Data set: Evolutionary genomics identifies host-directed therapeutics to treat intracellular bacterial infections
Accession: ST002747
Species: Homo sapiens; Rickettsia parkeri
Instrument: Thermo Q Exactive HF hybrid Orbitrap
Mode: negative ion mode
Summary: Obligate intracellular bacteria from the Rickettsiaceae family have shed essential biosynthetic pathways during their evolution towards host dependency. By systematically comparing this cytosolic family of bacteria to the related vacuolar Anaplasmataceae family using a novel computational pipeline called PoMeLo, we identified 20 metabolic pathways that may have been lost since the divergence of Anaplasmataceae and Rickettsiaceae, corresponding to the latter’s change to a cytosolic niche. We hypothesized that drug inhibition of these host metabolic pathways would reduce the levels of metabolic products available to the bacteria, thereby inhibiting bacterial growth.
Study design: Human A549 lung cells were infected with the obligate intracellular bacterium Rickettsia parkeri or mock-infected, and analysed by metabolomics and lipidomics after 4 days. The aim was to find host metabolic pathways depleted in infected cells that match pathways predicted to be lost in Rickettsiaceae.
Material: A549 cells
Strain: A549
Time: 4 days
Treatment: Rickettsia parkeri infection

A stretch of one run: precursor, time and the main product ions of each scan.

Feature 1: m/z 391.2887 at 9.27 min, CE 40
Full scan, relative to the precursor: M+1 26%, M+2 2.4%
strong (>30%): 59.012
medium (5-30%): 301.783

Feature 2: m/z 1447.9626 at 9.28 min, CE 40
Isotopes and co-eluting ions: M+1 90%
strong (>30%): 281.249 1447.962
medium (5-30%): 152.995 253.217 279.233
weak (<5%): 160.882 160.898 214.951 215.906 254.945 301.768 301.809 310.971 361.976 829.442 855.445 857.478

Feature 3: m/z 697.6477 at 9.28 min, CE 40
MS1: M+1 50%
strong (>30%): 61.987
weak (<5%): 59.013 276.196 301.804 550.473

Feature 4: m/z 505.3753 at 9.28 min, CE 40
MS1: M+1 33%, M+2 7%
strong (>30%): 59.013
medium (5-30%): 301.793 445.354
weak (<5%): 63.968 63.972 106.908 294.193 405.689 411.005 440.407

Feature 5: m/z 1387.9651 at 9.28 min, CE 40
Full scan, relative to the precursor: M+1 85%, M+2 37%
strong (>30%): 152.995 281.249 1387.962
medium (5-30%): 96.968 227.201 241.217 253.217 255.233 267.233 389.211 417.240 645.448 659.469 671.468 685.485 699.494
weak (<5%): 224.765 253.190 269.249 281.283 291.353 301.798 363.195 377.211 403.223 524.842 631.433 657.441 698.606

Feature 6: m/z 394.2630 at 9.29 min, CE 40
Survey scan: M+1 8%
strong (>30%): 61.987
medium (5-30%): 58.950 61.017 61.032 63.095

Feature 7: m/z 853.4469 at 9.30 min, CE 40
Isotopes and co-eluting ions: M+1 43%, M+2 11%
strong (>30%): 61.987
medium (5-30%): 155.161 168.964 269.706 301.800 350.918 357.674

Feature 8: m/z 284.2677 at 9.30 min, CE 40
strong (>30%): 284.268
weak (<5%): 83.172 93.691 99.948 115.686 134.383 192.024 220.659

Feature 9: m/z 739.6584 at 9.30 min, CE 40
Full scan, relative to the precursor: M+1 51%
strong (>30%): 61.987
medium (5-30%): 301.789

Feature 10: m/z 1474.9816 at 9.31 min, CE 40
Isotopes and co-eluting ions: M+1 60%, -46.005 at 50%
strong (>30%): 281.249 1474.982
medium (5-30%): 152.995 253.218 279.233 280.237 282.251 305.247
weak (<5%): 134.984 163.884 191.055 214.951 254.220 254.944 301.770 301.812 306.251 310.972 881.473

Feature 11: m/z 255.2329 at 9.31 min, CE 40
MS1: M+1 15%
strong (>30%): 255.233

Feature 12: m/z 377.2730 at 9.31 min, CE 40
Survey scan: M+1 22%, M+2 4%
strong (>30%): 73.631 90.778 108.895 109.170 249.150 301.782

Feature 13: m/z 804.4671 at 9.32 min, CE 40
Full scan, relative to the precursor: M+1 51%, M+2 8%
strong (>30%): 479.482
medium (5-30%): 61.914 301.779 366.970 411.864 708.174 804.463

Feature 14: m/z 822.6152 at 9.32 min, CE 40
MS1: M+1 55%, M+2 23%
strong (>30%): 61.987
medium (5-30%): 301.789
weak (<5%): 121.548 148.188 218.334

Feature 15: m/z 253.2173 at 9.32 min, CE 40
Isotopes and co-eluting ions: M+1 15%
strong (>30%): 253.217
weak (<5%): 253.186

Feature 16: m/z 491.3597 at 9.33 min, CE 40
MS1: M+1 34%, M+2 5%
strong (>30%): 162.122 301.790 487.502

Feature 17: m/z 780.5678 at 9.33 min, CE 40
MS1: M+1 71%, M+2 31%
strong (>30%): 61.987
weak (<5%): 124.958 126.145 299.316 301.801 373.822 416.435

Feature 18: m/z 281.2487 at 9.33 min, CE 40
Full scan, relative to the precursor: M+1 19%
strong (>30%): 281.249
weak (<5%): 84.952

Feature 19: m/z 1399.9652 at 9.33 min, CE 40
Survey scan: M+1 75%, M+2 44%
strong (>30%): 152.995 253.217 281.249 671.467 1399.963
medium (5-30%): 96.968 255.234 279.232 301.792 389.211 417.241 643.435 699.496
weak (<5%): 117.070 120.922 727.488 807.460 871.638

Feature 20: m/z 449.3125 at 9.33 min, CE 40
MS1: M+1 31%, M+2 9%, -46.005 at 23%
strong (>30%): 74.159 75.801 100.564 301.783 310.525

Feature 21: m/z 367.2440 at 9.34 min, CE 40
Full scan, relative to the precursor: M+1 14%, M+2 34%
strong (>30%): 301.783
medium (5-30%): 50.952 86.091 264.293 300.167 354.074

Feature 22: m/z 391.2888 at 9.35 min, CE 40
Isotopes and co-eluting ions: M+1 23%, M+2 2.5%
strong (>30%): 59.013
medium (5-30%): 301.801

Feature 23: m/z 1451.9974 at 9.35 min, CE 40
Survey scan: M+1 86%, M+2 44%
strong (>30%): 152.995 253.217 279.233 281.249 1451.994
medium (5-30%): 301.809 305.249 389.210 415.223 417.241 671.465 695.469 697.483 699.496 723.500
weak (<5%): 134.984 277.217 301.766 435.252 441.240 753.510 779.522 807.451 833.474

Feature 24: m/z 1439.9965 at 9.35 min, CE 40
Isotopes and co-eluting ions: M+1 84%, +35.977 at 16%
strong (>30%): 152.995 267.233 279.233 281.249 1439.994
medium (5-30%): 253.217 293.250 295.264 301.769 301.813 403.224 415.223 417.240 671.470 683.466 685.482 697.483 699.498 711.495
weak (<5%): 99.855 159.997 178.983 277.882 307.264 389.211 421.237 433.233 741.504 753.512 833.479

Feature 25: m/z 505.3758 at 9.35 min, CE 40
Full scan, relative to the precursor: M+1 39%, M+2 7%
strong (>30%): 59.013
medium (5-30%): 445.355
weak (<5%): 301.801 331.270 354.937 403.151

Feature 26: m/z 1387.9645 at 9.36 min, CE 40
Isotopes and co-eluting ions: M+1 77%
strong (>30%): 152.995 253.217 281.249 301.779 1387.967
medium (5-30%): 200.925 227.200 241.217 255.232 267.233 277.132 659.464 671.470 713.274 741.076 1101.678

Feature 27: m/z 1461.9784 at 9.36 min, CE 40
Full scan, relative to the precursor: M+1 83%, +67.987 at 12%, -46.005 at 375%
strong (>30%): 281.249 1461.976
medium (5-30%): 152.995 253.218 254.943 267.233 279.234
weak (<5%): 136.913 156.047 295.265 301.800

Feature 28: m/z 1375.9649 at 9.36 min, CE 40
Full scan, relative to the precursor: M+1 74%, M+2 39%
strong (>30%): 152.995 227.201 255.233 281.249 645.451 1375.962
medium (5-30%): 96.969 301.795 363.194 391.226 417.242 673.480
weak (<5%): 98.873 128.959 152.884 366.820 393.902 409.235 1016.985

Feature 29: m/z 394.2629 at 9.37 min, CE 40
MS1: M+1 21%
strong (>30%): 61.987
medium (5-30%): 54.014 120.944 273.282 301.773 301.810

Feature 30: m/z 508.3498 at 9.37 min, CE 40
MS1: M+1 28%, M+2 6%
strong (>30%): 56.048 61.987 133.905 301.781
